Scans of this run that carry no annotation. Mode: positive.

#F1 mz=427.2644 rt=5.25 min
{"mz_array": [216.061, 254.247, 255.252, 285.241, 286.245, 287.252, 365.208, 408.253, 409.249, 427.263],
 "intensity_array": [5, 10, 4, 100, 20, 2, 10, 19, 6, 8]}

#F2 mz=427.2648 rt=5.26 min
{"mz_array": [155.010, 211.202, 216.064, 254.247, 285.241, 286.245, 287.245, 365.207, 408.252, 409.254, 427.263],
 "intensity_array": [2, 4, 3, 12, 100, 23, 3, 10, 17, 3, 11]}

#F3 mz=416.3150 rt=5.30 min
{"mz_array": [109.099, 119.080, 121.103, 133.102, 134.104, 147.115, 159.113, 163.149, 171.117, 175.147, 199.152, 203.172, 209.152, 210.141, 213.163, 227.183, 271.113, 323.275, 341.284, 342.288, 345.236, 381.309, 397.323, 399.323, 402.727, 412.196, 412.810, 414.338],
 "intensity_array": [38, 77, 56, 74, 36, 38, 44, 48, 46, 100, 42, 40, 36, 40, 35, 55, 37, 91, 89, 57, 41, 72, 35, 63, 47, 49, 36, 48]}

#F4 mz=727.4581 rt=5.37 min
{"mz_array": [261.184, 276.202, 337.099, 339.259, 357.275, 358.280, 395.259, 412.257, 413.264, 414.273, 415.280, 416.285, 417.285, 433.295, 434.305, 724.320, 724.455, 725.327],
 "intensity_array": [3, 2, 3, 2, 5, 7, 2, 3, 29, 11, 100, 31, 5, 7, 2, 4, 2, 7]}

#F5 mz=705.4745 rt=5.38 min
{"mz_array": [135.115, 147.117, 159.117, 171.116, 175.147, 185.131, 187.146, 195.137, 199.147, 213.161, 215.178, 227.178, 235.168, 247.167, 261.182, 285.221, 319.243, 337.252, 338.254, 339.267, 355.263, 356.265, 357.278, 358.282, 359.284, 373.272, 374.278, 375.287],
 "intensity_array": [4, 4, 3, 6, 7, 5, 4, 4, 4, 4, 5, 3, 4, 9, 5, 6, 6, 33, 8, 5, 96, 22, 100, 24, 4, 84, 19, 9]}

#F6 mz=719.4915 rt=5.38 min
{"mz_array": [119.083, 135.117, 145.100, 161.130, 185.133, 195.138, 201.165, 211.148, 213.160, 221.154, 223.147, 229.158, 235.169, 241.157, 261.178, 285.218, 319.237, 337.250, 338.253, 339.270, 355.263, 356.266, 357.278, 358.279, 373.273, 374.279, 375.294, 376.285],
 "intensity_array": [5, 7, 4, 6, 5, 6, 5, 5, 7, 5, 5, 5, 5, 5, 6, 5, 7, 38, 12, 5, 100, 28, 98, 22, 81, 21, 9, 6]}

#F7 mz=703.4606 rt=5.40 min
{"mz_array": [121.101, 133.099, 147.116, 149.058, 159.116, 161.131, 183.115, 211.145, 213.162, 221.150, 225.162, 227.176, 229.157, 247.168, 261.182, 267.209, 285.182, 319.243, 337.253, 338.254, 339.262, 355.263, 356.266, 357.277, 358.280, 373.272, 374.275, 375.282],
 "intensity_array": [3, 5, 4, 4, 4, 3, 3, 3, 6, 3, 4, 3, 5, 3, 5, 3, 3, 6, 29, 13, 3, 100, 26, 31, 6, 92, 27, 4]}

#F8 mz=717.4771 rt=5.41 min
{"mz_array": [119.085, 145.099, 159.112, 173.134, 175.146, 207.137, 211.145, 213.164, 223.148, 225.163, 229.160, 241.154, 247.166, 255.175, 261.180, 267.207, 313.210, 319.247, 337.253, 338.255, 339.259, 355.261, 356.266, 357.273, 358.282, 373.273, 374.278, 375.276],
 "intensity_array": [5, 4, 6, 4, 4, 4, 4, 5, 3, 4, 4, 3, 4, 3, 3, 4, 3, 4, 36, 7, 4, 100, 22, 10, 4, 84, 21, 3]}

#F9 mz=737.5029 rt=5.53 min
{"mz_array": [118.084, 137.134, 178.121, 199.143, 207.003, 259.146, 297.182, 357.228, 409.250, 411.256, 440.279, 499.241, 540.323, 559.245, 657.341, 679.288, 680.329, 681.338, 682.016, 698.424, 708.062, 729.940, 731.504, 733.454, 734.466, 735.311, 735.483, 737.505],
 "intensity_array": [2, 2, 2, 3, 2, 2, 4, 3, 2, 2, 3, 4, 2, 3, 3, 2, 2, 2, 2, 2, 2, 2, 2, 2, 2, 2, 2, 100]}

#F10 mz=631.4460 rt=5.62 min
{"mz_array": [89.058, 133.084, 177.111, 199.168, 200.171, 613.416, 614.419, 631.445],
 "intensity_array": [5, 6, 2, 100, 16, 12, 3, 15]}

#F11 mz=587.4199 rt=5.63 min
{"mz_array": [89.059, 133.085, 199.168, 200.172, 569.390, 570.393, 571.392, 584.271, 587.418],
 "intensity_array": [4, 4, 100, 15, 16, 5, 2, 2, 11]}

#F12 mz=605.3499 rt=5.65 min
{"mz_array": [89.059, 121.064, 129.065, 163.039, 177.108, 193.046, 195.113, 207.063, 217.063, 237.075, 265.170, 281.166, 307.248, 337.194, 399.104, 411.073, 429.117, 457.109, 504.262, 529.312, 545.271, 547.338, 550.835, 588.370, 602.412, 603.400, 603.441, 605.353],
 "intensity_array": [3, 4, 3, 4, 3, 7, 3, 11, 3, 7, 3, 3, 3, 3, 10, 3, 6, 3, 3, 3, 4, 8, 3, 3, 4, 7, 3, 100]}

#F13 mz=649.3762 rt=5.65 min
{"mz_array": [129.073, 129.101, 131.082, 133.097, 134.084, 155.008, 156.017, 159.114, 161.130, 177.110, 194.983, 197.104, 229.044, 287.199, 288.196, 327.209, 345.219, 347.223, 359.229, 393.274, 472.237, 477.232, 502.203, 587.326, 588.319, 591.376, 646.437, 649.378],
 "intensity_array": [4, 4, 9, 5, 4, 11, 4, 4, 4, 4, 5, 4, 4, 12, 4, 5, 5, 11, 5, 5, 4, 5, 4, 7, 4, 8, 5, 100]}

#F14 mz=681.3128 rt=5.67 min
{"mz_array": [80.053, 177.124, 199.108, 203.110, 219.182, 227.192, 273.049, 341.217, 353.304, 359.189, 381.206, 425.251, 427.467, 439.259, 441.224, 443.255, 501.242, 562.280, 563.324, 583.428, 600.466, 605.431, 621.279, 622.301, 639.746, 679.360, 679.422, 681.312],
 "intensity_array": [5, 6, 5, 5, 5, 8, 5, 8, 8, 5, 5, 6, 5, 7, 8, 8, 5, 6, 5, 5, 5, 15, 9, 10, 5, 5, 84, 100]}

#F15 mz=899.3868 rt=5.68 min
{"mz_array": [177.110, 184.126, 201.123, 201.165, 243.150, 277.188, 278.198, 311.262, 313.274, 337.217, 452.255, 477.579, 478.254, 479.250, 576.233, 597.302, 715.717, 825.543, 837.382, 837.405, 839.382, 840.368, 843.427, 895.424, 895.480, 895.555, 897.408, 899.394],
 "intensity_array": [6, 5, 7, 8, 5, 15, 6, 10, 11, 18, 5, 5, 8, 6, 6, 6, 5, 6, 10, 11, 10, 14, 5, 9, 10, 9, 56, 100]}

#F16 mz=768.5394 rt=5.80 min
{"mz_array": [282.278, 283.275, 313.273, 314.275, 393.242, 436.282, 437.277, 454.293, 455.295, 456.304, 647.299, 707.319],
 "intensity_array": [8, 3, 61, 14, 6, 8, 2, 100, 28, 3, 2, 3]}

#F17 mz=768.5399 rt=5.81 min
{"mz_array": [102.068, 117.089, 159.114, 175.128, 282.280, 312.741, 313.272, 314.278, 393.245, 436.277, 454.292, 455.293, 456.304, 467.239, 468.264, 528.259, 529.315, 567.297, 587.280, 588.285, 589.293, 647.307, 648.307, 651.342, 707.325, 708.329, 709.387, 765.500],
 "intensity_array": [2, 14, 3, 6, 7, 2, 54, 8, 6, 6, 100, 18, 4, 6, 3, 3, 3, 3, 3, 3, 4, 5, 5, 3, 9, 3, 3, 3]}

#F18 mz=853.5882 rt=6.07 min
{"mz_array": [89.055, 133.083, 149.131, 187.136, 198.148, 203.123, 221.139, 226.083, 245.149, 339.285, 377.230, 493.288, 525.267, 553.327, 613.356, 615.354, 673.330, 753.502, 794.407, 795.412, 849.412, 849.554, 849.650, 850.052, 850.555, 850.641, 851.396, 853.589],
 "intensity_array": [2, 2, 2, 2, 2, 1, 2, 2, 2, 2, 2, 2, 2, 3, 2, 2, 2, 2, 2, 2, 2, 2, 2, 2, 2, 3, 2, 100]}

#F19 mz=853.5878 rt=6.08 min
{"mz_array": [119.080, 133.085, 145.096, 163.106, 177.112, 221.131, 226.168, 353.271, 358.290, 407.252, 468.304, 491.352, 494.262, 502.301, 511.353, 512.276, 525.298, 732.966, 733.356, 734.372, 794.372, 795.372, 823.133, 836.748, 849.563, 850.519, 851.490, 853.589],
 "intensity_array": [2, 6, 2, 2, 2, 2, 3, 2, 2, 2, 2, 2, 3, 2, 2, 3, 2, 2, 2, 2, 2, 4, 2, 2, 4, 2, 4, 100]}

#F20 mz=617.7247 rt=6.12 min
{"mz_array": [85.099, 87.042, 89.058, 102.065, 121.063, 133.085, 155.097, 166.090, 168.107, 177.112, 221.136, 243.153, 245.933, 247.205, 247.930, 269.934, 287.947, 289.940, 291.229, 329.956, 331.953, 393.972, 413.977, 451.231, 475.993, 540.004, 558.023, 615.375],
 "intensity_array": [18, 16, 90, 20, 37, 100, 21, 15, 20, 58, 27, 16, 18, 20, 21, 20, 15, 14, 24, 18, 19, 24, 19, 14, 16, 51, 15, 14]}

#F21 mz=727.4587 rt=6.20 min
{"mz_array": [85.100, 87.042, 89.058, 117.091, 121.064, 131.069, 133.084, 144.075, 155.097, 165.089, 175.096, 177.110, 199.126, 221.138, 227.200, 228.203, 243.152, 247.204, 265.164, 291.230, 309.191, 359.281, 495.256, 716.446, 716.949, 724.429, 724.960, 725.459],
 "intensity_array": [3, 6, 19, 3, 6, 3, 22, 3, 3, 5, 3, 16, 3, 11, 100, 12, 5, 8, 7, 7, 3, 3, 3, 4, 3, 3, 32, 24]}

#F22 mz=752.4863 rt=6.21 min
{"mz_array": [89.058, 121.063, 124.079, 133.084, 177.110, 199.124, 221.136, 227.200, 243.152, 247.204, 291.231, 551.303, 749.451, 749.952, 750.455, 750.956, 752.486],
 "intensity_array": [5, 1, 2, 6, 4, 2, 2, 2, 2, 2, 2, 3, 29, 25, 13, 5, 100]}

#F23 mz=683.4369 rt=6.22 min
{"mz_array": [87.041, 89.058, 121.064, 133.084, 177.111, 221.138, 227.200, 228.204, 243.152, 247.205, 265.164, 291.230, 359.279, 680.405, 680.933, 681.432, 681.936],
 "intensity_array": [2, 11, 2, 13, 10, 4, 100, 14, 3, 2, 3, 3, 3, 3, 8, 8, 4]}

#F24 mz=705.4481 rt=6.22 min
{"mz_array": [87.042, 89.058, 121.063, 133.085, 177.110, 221.138, 227.200, 228.203, 229.205, 243.150, 247.204, 507.280, 685.475, 686.470, 702.500, 702.945, 703.449, 703.503, 703.948],
 "intensity_array": [2, 11, 2, 13, 7, 5, 100, 19, 2, 3, 2, 6, 9, 3, 45, 11, 9, 21, 4]}

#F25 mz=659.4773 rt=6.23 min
{"mz_array": [89.058, 133.085, 177.111, 221.138, 227.200, 228.203, 243.152, 247.204, 265.163, 291.232, 359.278, 463.250, 641.449, 642.451, 656.440, 659.478],
 "intensity_array": [10, 12, 9, 5, 100, 17, 2, 2, 2, 3, 2, 2, 15, 6, 2, 25]}

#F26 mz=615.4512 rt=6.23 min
{"mz_array": [89.058, 133.084, 177.110, 221.138, 227.199, 228.203, 597.421, 598.425, 615.451],
 "intensity_array": [9, 9, 5, 2, 100, 15, 10, 4, 11]}

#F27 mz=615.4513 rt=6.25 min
{"mz_array": [89.059, 133.084, 177.111, 221.138, 227.200, 228.203, 597.422, 598.424, 615.450],
 "intensity_array": [7, 8, 6, 3, 100, 16, 16, 5, 20]}

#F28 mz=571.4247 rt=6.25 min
{"mz_array": [89.058, 133.085, 177.112, 227.199, 228.203, 553.394, 554.398, 571.424],
 "intensity_array": [6, 6, 4, 100, 15, 13, 4, 9]}

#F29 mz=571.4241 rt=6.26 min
{"mz_array": [89.058, 133.085, 177.111, 227.199, 228.203, 553.394, 554.398, 571.423],
 "intensity_array": [6, 6, 3, 100, 17, 17, 5, 11]}

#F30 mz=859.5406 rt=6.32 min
{"mz_array": [89.057, 131.068, 133.085, 177.113, 243.123, 247.203, 291.231, 292.235, 331.171, 419.223, 439.286, 523.273, 595.331, 773.432, 774.424, 838.545, 855.586, 856.592, 857.474, 857.591, 859.541],
 "intensity_array": [2, 1, 1, 1, 1, 1, 1, 1, 1, 1, 1, 1, 1, 2, 1, 1, 5, 7, 1, 1, 100]}

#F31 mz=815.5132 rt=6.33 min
{"mz_array": [89.058, 121.063, 133.084, 177.110, 183.102, 243.119, 247.204, 347.165, 375.199, 523.271, 551.304, 729.400, 730.405, 811.421, 811.561, 812.417, 812.556, 813.014, 813.410, 813.516, 813.575, 815.515],
 "intensity_array": [1, 1, 2, 1, 1, 1, 1, 1, 1, 1, 1, 2, 1, 2, 5, 2, 3, 1, 1, 1, 1, 100]}

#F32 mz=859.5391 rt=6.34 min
{"mz_array": [89.058, 121.063, 133.085, 134.087, 177.111, 227.130, 247.204, 274.135, 287.145, 292.239, 310.310, 341.302, 397.283, 407.202, 482.321, 499.309, 507.283, 567.325, 773.442, 838.555, 855.437, 855.579, 856.467, 856.586, 857.427, 857.543, 858.034, 859.541],
 "intensity_array": [3, 1, 2, 1, 2, 1, 2, 1, 1, 1, 1, 4, 1, 1, 5, 1, 2, 1, 2, 1, 1, 5, 1, 5, 1, 1, 2, 100]}

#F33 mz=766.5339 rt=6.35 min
{"mz_array": [85.100, 87.042, 89.058, 102.066, 131.068, 133.084, 147.078, 165.090, 177.112, 209.116, 247.204, 248.211, 254.135, 291.229, 339.274, 357.281, 375.288, 392.317, 393.239, 397.270, 398.275, 685.381, 749.503, 750.506, 763.467, 764.470, 764.520, 766.534],
 "intensity_array": [3, 9, 25, 3, 5, 39, 4, 12, 10, 3, 11, 3, 4, 18, 4, 10, 7, 12, 7, 100, 8, 4, 6, 5, 6, 3, 3, 71]}

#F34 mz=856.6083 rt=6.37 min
{"mz_array": [216.062, 310.309, 341.304, 342.307, 421.274, 464.313, 465.317, 482.324, 483.327, 484.327, 854.584],
 "intensity_array": [2, 5, 55, 9, 3, 8, 2, 100, 27, 5, 3]}

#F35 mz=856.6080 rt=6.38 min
{"mz_array": [133.085, 216.060, 310.310, 341.304, 342.307, 421.272, 464.313, 482.324, 483.328, 484.329, 854.585],
 "intensity_array": [2, 3, 5, 45, 14, 3, 7, 100, 26, 4, 3]}

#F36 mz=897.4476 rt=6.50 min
{"mz_array": [133.080, 133.102, 157.099, 477.302, 537.317, 595.359, 597.337, 655.386, 657.359, 658.374, 659.359, 716.399, 717.380, 718.392, 777.403, 778.405, 835.443, 836.444, 837.428, 838.427, 893.451, 893.499, 893.577, 894.492, 894.566, 895.467, 895.608, 897.448],
 "intensity_array": [2, 2, 2, 3, 4, 2, 8, 3, 6, 3, 2, 2, 5, 5, 4, 3, 5, 2, 15, 5, 4, 2, 2, 5, 3, 33, 2, 100]}

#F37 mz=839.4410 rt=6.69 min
{"mz_array": [113.058, 133.102, 173.126, 177.111, 199.129, 338.294, 479.314, 480.320, 539.339, 540.328, 597.353, 597.384, 599.356, 600.354, 657.394, 659.374, 660.367, 717.422, 719.391, 720.398, 777.439, 779.427, 780.411, 781.473, 835.431, 836.468, 837.464, 839.442],
 "intensity_array": [5, 4, 5, 4, 4, 6, 7, 4, 6, 4, 4, 5, 11, 7, 5, 13, 7, 9, 11, 4, 9, 23, 7, 4, 8, 8, 47, 100]}

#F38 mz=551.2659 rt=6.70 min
{"mz_array": [124.081, 133.086, 227.196, 231.208, 255.233, 378.183, 393.202, 407.223, 408.226, 421.203, 421.238, 423.249, 433.257, 434.206, 435.216, 435.255, 436.226, 449.234, 450.238, 451.253, 463.214, 495.273, 522.257, 523.274, 524.274, 536.242, 549.341, 551.266],
 "intensity_array": [1, 3, 2, 3, 2, 1, 2, 3, 2, 2, 3, 2, 1, 1, 4, 1, 5, 2, 1, 2, 2, 3, 2, 12, 4, 3, 4, 100]}

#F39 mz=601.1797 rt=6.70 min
{"mz_array": [227.199, 457.098, 467.121, 468.117, 469.118, 470.120, 471.118, 472.125, 482.135, 483.138, 484.136, 485.138, 497.151, 498.158, 499.156, 500.161, 555.172, 570.143, 570.194, 571.187, 572.141, 572.189, 573.185, 574.187, 598.188, 599.183, 599.380, 601.183],
 "intensity_array": [7, 7, 10, 15, 30, 17, 22, 11, 14, 16, 20, 13, 12, 13, 20, 10, 8, 11, 18, 36, 7, 18, 24, 15, 52, 100, 7, 64]}

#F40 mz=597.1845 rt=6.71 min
{"mz_array": [453.103, 467.121, 468.123, 469.118, 470.121, 471.124, 480.121, 481.135, 482.142, 483.135, 484.138, 495.109, 495.152, 496.156, 497.156, 498.158, 499.161, 500.164, 551.179, 553.174, 568.147, 569.190, 570.140, 570.192, 571.186, 572.187, 573.189, 597.185],
 "intensity_array": [3, 13, 11, 11, 8, 4, 3, 10, 10, 7, 6, 3, 10, 3, 7, 3, 4, 3, 5, 3, 5, 26, 4, 7, 12, 4, 6, 100]}

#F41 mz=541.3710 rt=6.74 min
{"mz_array": [77.025, 117.090, 120.095, 132.101, 133.081, 144.077, 155.098, 171.136, 172.109, 177.114, 185.131, 188.100, 227.201, 253.150, 255.235, 265.138, 265.186, 328.185, 347.877, 363.256, 377.214, 413.357, 416.228, 421.329, 441.314, 525.390, 538.414, 541.375],
 "intensity_array": [3, 5, 3, 3, 4, 3, 3, 3, 3, 6, 3, 3, 13, 3, 9, 3, 3, 4, 3, 3, 3, 5, 3, 5, 3, 3, 3, 100]}

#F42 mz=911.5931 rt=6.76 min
{"mz_array": [89.057, 131.072, 145.099, 149.131, 173.094, 177.108, 211.148, 253.138, 255.231, 256.233, 321.036, 549.318, 597.176, 669.388, 673.423, 683.385, 729.413, 849.411, 850.434, 856.470, 907.641, 908.581, 908.655, 909.382, 909.450, 909.573, 909.650, 911.595],
 "intensity_array": [2, 1, 1, 2, 1, 1, 2, 1, 9, 7, 1, 1, 1, 1, 2, 3, 2, 1, 1, 1, 5, 3, 2, 1, 11, 2, 1, 100]}

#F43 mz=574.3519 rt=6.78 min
{"mz_array": [89.057, 107.084, 116.014, 133.059, 133.084, 137.129, 144.099, 161.133, 165.091, 174.053, 189.162, 202.056, 226.080, 244.092, 259.242, 260.243, 276.063, 277.062, 278.057, 319.267, 334.106, 379.278, 395.331, 439.300, 442.303, 497.344, 499.331, 535.276],
 "intensity_array": [9, 15, 6, 28, 7, 6, 6, 7, 7, 9, 8, 14, 10, 7, 13, 6, 100, 14, 7, 9, 8, 6, 8, 8, 12, 6, 11, 7]}

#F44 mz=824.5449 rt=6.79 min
{"mz_array": [255.229, 256.235, 257.237, 595.325, 596.331, 820.584, 821.585, 824.544],
 "intensity_array": [3, 4, 2, 2, 2, 2, 2, 100]}

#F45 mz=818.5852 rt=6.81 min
{"mz_array": [89.057, 133.086, 177.111, 255.231, 256.235, 337.293, 577.377, 637.397, 697.419, 757.442, 757.541, 801.560, 802.570, 815.489, 818.586],
 "intensity_array": [7, 8, 4, 100, 19, 2, 2, 2, 3, 5, 2, 5, 4, 2, 85]}

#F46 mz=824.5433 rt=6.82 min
{"mz_array": [133.084, 147.120, 182.079, 255.231, 256.233, 257.236, 409.305, 505.707, 595.326, 596.331, 820.588, 821.467, 821.525, 821.583, 822.511, 824.544],
 "intensity_array": [3, 1, 1, 3, 2, 3, 1, 1, 3, 1, 2, 1, 2, 1, 1, 100]}

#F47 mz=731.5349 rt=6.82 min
{"mz_array": [89.058, 133.085, 177.112, 255.231, 256.234, 257.239, 507.275, 713.509, 731.537],
 "intensity_array": [6, 7, 2, 100, 19, 4, 3, 4, 15]}

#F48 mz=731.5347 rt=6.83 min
{"mz_array": [89.058, 133.084, 177.111, 255.231, 256.234, 257.239, 311.272, 507.278, 713.507, 714.508, 731.536],
 "intensity_array": [6, 7, 4, 100, 19, 3, 3, 2, 12, 3, 32]}

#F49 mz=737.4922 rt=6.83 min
{"mz_array": [735.487, 737.495],
 "intensity_array": [100, 10]}

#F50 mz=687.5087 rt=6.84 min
{"mz_array": [89.058, 133.085, 177.110, 255.231, 256.235, 463.253, 669.477, 670.483, 687.509],
 "intensity_array": [4, 5, 2, 100, 18, 3, 7, 3, 13]}

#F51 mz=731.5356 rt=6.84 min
{"mz_array": [89.058, 133.084, 177.111, 255.231, 256.235, 713.504, 714.512, 731.535],
 "intensity_array": [6, 6, 3, 100, 15, 9, 3, 24]}

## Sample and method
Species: Homo sapiens
MS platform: maXis impact HD
Preparation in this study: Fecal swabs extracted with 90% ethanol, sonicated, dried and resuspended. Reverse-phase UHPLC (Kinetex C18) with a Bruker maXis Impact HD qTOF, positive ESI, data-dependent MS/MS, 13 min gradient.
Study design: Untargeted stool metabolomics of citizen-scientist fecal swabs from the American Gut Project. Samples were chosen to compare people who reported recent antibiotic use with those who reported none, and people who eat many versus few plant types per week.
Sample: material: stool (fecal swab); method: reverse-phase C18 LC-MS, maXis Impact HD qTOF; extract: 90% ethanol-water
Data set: American Gut Phase 1 - Metabolomics
